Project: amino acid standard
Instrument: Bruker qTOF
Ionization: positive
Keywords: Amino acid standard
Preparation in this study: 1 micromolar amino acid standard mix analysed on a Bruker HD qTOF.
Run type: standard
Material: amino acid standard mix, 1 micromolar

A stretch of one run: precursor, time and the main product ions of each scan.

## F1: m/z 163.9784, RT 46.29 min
	105.0346 <93>
	119.0210 <67>
	120.1039 <51>
	121.0667 <48>
	122.0984 <100>
	129.0572 <79>
	137.0317 <100>
	145.0677 <62>
	147.0461 <71>
	147.0795 <68>

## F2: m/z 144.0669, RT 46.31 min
	107.0868 <20>
	109.0288 <12>
	109.1037 <25>
	113.0635 <12>
	116.0721 <29>
	125.0983 <40>
	127.0427 <20>
	127.0776 <33>
	127.1129 <18>
	144.0699 <100>

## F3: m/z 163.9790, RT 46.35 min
	105.0356 <54>
	119.0201 <77>
	120.1037 <49>
	122.0990 <77>
	129.0567 <63>
	135.9580 <43>
	137.0318 <100>
	145.0678 <48>
	147.0466 <48>
	147.0750 <48>

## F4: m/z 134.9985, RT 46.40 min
	105.0709 <14>
	107.0519 <46>
	107.0863 <26>
	109.0129 <100>
	116.0722 <24>
	116.9881 <47>
	117.0745 <21>
	120.9823 <16>
	133.0293 <14>
	134.9987 <58>

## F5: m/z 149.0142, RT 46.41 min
	103.0562 <26>
	105.0358 <35>
	116.0729 <28>
	116.9867 <22>
	121.1032 <22>
	131.0511 <100>
	132.1046 <64>
	133.0340 <99>
	134.9992 <46>
	138.9927 <20>

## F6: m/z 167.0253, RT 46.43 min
	105.0357 <7>
	111.0224 <51>
	116.9879 <60>
	120.0830 <9>
	120.9828 <22>
	134.9987 <83>
	138.9939 <29>
	139.0280 <9>
	153.0097 <100>
	167.0248 <9>

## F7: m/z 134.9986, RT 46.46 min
	103.0405 <15>
	107.0505 <62>
	107.0867 <22>
	109.0127 <100>
	116.0734 <22>
	116.9891 <49>
	117.0731 <26>
	120.9833 <24>
	133.0310 <14>
	134.9985 <66>

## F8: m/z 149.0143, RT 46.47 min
	103.0562 <27>
	105.0352 <40>
	116.0734 <36>
	116.9876 <37>
	121.1032 <20>
	131.0518 <100>
	131.0900 <19>
	132.1035 <67>
	133.0338 <70>
	134.9994 <54>

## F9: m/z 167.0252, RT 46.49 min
	111.0225 <33>
	116.9880 <62>
	120.0829 <10>
	120.9829 <20>
	121.0187 <6>
	134.9988 <80>
	138.9935 <27>
	139.0285 <10>
	153.0098 <100>
	167.0247 <8>

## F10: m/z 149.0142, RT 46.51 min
	105.0356 <41>
	116.0731 <37>
	116.9875 <76>
	131.0215 <22>
	131.0512 <100>
	131.0916 <22>
	132.1028 <73>
	133.0339 <45>
	134.9987 <83>
	138.9942 <33>

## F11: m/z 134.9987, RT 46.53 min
	98.9763 <14>
	107.0512 <60>
	107.0875 <23>
	109.0124 <97>
	116.0726 <15>
	116.9876 <77>
	117.0736 <25>
	120.9818 <30>
	133.0304 <14>
	134.9991 <100>

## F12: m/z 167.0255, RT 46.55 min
	105.0359 <7>
	111.0225 <41>
	116.9880 <60>
	120.0830 <12>
	120.9829 <21>
	134.9989 <81>
	138.9939 <29>
	139.0282 <8>
	153.0097 <100>
	167.0249 <8>

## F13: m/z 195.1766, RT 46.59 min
	105.9367 <22>
	121.1030 <7>
	123.9474 <20>
	131.9535 <5>
	136.9553 <8>
	149.9644 <19>
	167.0258 <6>
	167.9750 <100>
	177.1671 <20>
	181.9906 <22>

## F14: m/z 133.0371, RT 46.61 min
	105.0716 <29>
	107.0512 <18>
	109.0125 <62>
	109.0671 <16>
	114.0931 <83>
	115.0775 <31>
	116.0725 <71>
	130.0672 <100>
	130.1613 <17>
	131.0696 <14>

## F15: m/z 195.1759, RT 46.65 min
	105.9366 <22>
	123.9475 <21>
	131.9535 <5>
	136.9556 <9>
	149.0149 <6>
	149.9645 <20>
	167.0260 <10>
	167.9751 <100>
	177.1672 <12>
	181.9909 <23>

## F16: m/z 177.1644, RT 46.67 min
	115.0770 <36>
	121.1035 <53>
	129.0568 <37>
	148.9464 <41>
	149.0249 <95>
	158.9660 <56>
	162.9622 <100>
	163.0482 <89>
	167.0265 <52>
	177.1670 <54>

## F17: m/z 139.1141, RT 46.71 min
	121.0418 <100>
	121.1033 <12>
	122.0446 <6>
	139.1143 <64>

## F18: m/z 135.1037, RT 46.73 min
	105.0717 <12>
	107.0508 <46>
	107.0861 <14>
	109.0125 <100>
	116.0721 <25>
	116.9877 <10>
	117.0730 <17>
	118.0690 <10>
	121.0905 <12>
	133.0322 <10>

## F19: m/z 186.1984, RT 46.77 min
	107.0872 <41>
	109.1034 <41>
	123.1194 <25>
	133.1032 <33>
	141.0163 <100>
	151.1137 <17>
	154.9675 <14>
	158.9624 <22>
	159.0274 <11>
	172.9791 <51>

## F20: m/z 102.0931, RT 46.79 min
	99.0682 <1>
	102.0929 <100>

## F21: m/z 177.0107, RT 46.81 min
	115.0781 <21>
	121.1039 <18>
	129.0575 <24>
	131.0880 <18>
	143.0725 <21>
	149.0248 <100>
	159.0821 <25>
	162.9613 <24>
	163.0476 <86>
	167.0254 <73>

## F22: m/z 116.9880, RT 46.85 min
	99.0474 <7>
	100.0794 <29>
	100.1137 <100>
	100.9938 <7>
	115.0576 <7>

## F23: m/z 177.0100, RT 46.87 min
	115.0768 <21>
	121.1036 <23>
	129.0564 <24>
	143.0721 <22>
	149.0248 <100>
	159.0837 <20>
	161.0834 <20>
	162.9613 <28>
	163.0479 <80>
	167.0259 <66>

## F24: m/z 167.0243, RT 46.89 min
	105.0354 <15>
	111.0224 <100>
	116.9877 <55>
	120.0827 <23>
	120.9827 <19>
	134.9987 <73>
	138.9939 <28>
	139.0282 <9>
	139.0536 <9>
	153.0097 <94>

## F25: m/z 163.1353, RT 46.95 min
	105.0353 <86>
	117.0722 <77>
	121.0671 <71>
	122.0984 <34>
	129.0574 <30>
	132.0826 <28>
	145.0675 <100>
	147.0467 <25>
	147.0686 <23>
	149.0324 <42>

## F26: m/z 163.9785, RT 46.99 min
	105.0355 <88>
	115.0419 <50>
	117.0717 <61>
	119.0210 <53>
	122.0993 <100>
	129.0565 <83>
	137.0315 <69>
	145.0677 <51>
	147.0457 <73>
	147.0764 <64>

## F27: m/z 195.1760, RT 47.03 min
	105.9367 <22>
	123.9475 <20>
	131.9533 <5>
	136.9555 <8>
	149.0148 <5>
	149.9643 <19>
	167.0261 <8>
	167.9750 <100>
	177.1667 <6>
	181.9908 <23>

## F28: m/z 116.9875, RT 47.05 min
	100.0773 <20>
	100.1139 <100>
	115.0564 <16>

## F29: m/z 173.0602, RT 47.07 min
	109.1032 <51>
	114.0936 <62>
	126.9451 <24>
	128.9455 <25>
	139.1135 <37>
	141.0165 <48>
	144.9494 <40>
	155.1081 <29>
	158.9649 <100>
	162.9612 <37>

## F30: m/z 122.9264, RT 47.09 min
	103.0556 <5>
	104.0532 <5>
	105.0372 <19>
	105.0709 <26>
	106.0674 <25>
	107.0742 <100>
	108.0762 <15>
	121.0922 <9>
